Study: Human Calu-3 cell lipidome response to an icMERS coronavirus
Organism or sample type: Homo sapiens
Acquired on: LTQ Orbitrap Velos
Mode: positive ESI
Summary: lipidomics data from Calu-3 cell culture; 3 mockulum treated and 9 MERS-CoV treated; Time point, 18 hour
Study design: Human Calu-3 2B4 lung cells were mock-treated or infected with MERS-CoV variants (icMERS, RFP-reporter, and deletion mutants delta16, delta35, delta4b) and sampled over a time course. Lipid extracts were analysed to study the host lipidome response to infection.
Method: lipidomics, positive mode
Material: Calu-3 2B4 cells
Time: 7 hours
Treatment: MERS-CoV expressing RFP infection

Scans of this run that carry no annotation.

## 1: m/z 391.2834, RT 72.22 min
71.0050 13;
113.0403 29;
148.9182 100;
166.9624 23;
261.1400 12;
279.0836 94;
373.3986 7

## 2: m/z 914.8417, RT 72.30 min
565.6339 12;
566.6184 34;
567.6296 25;
612.6393 7;
613.6180 8;
640.6752 6;
641.6484 8;
655.6395 3;
897.2206 10;
897.9139 100

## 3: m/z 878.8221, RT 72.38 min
551.6293 9;
577.6427 100;
578.6790 8;
579.6678 88;
604.7745 4;
605.6702 80;
607.6443 3;
861.9131 12

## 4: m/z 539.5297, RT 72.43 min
282.3214 5;
283.3472 4;
300.3268 92;
301.3210 100

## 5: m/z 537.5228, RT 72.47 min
99.1233 20;
127.0033 21;
141.0995 21;
155.0402 36;
169.1053 22;
225.0992 54;
239.2756 20;
253.2216 14;
263.2979 32;
281.1864 100;
297.2373 65;
309.3162 15;
519.4383 15;
520.3572 13

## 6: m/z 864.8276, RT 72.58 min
551.6042 21;
563.5896 36;
564.7354 23;
565.6346 93;
566.6088 10;
567.7125 20;
577.6728 57;
579.6541 17;
590.7484 23;
591.6373 100;
593.7141 11;
846.2650 10;
847.1434 14;
847.9250 39

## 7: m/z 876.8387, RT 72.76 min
575.5989 6;
577.5925 100;
579.6873 3;
603.6262 45;
605.6270 6;
859.8751 15

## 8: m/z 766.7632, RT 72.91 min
95.0847 10;
97.1002 6;
109.1008 8;
143.8982 5;
184.0731 100;
263.1539 5;
279.3499 5;
297.2754 7;
301.7257 5;
325.3110 7;
363.1291 4;
637.5868 4;
666.3209 5;
751.1749 4

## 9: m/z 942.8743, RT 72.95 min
593.7357 10;
594.7253 26;
595.7312 24;
640.7183 5;
641.7044 8;
643.8141 4;
655.7274 3;
668.7368 4;
669.7708 5;
925.9380 100

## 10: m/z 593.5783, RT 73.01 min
126.9763 24;
155.1300 38;
169.1927 43;
183.1210 32;
254.3214 24;
267.3071 25;
281.2498 48;
291.3070 30;
307.3734 30;
309.3601 100;
310.3468 57;
325.3951 30;
336.4115 24;
575.6655 27

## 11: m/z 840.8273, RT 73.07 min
358.8446 7;
374.2986 9;
565.6245 11;
566.6439 27;
567.6395 30;
580.4656 8;
595.2570 19;
763.7171 9;
781.8306 9;
785.1204 7;
793.6511 7;
798.8490 7;
822.9006 100;
823.9648 28

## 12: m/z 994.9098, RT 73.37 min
611.7484 7;
625.7201 5;
647.7879 59;
648.8038 10;
649.8344 9;
673.8240 8;
693.7672 3;
695.8075 6;
721.8262 17;
977.3798 19;
978.0124 100
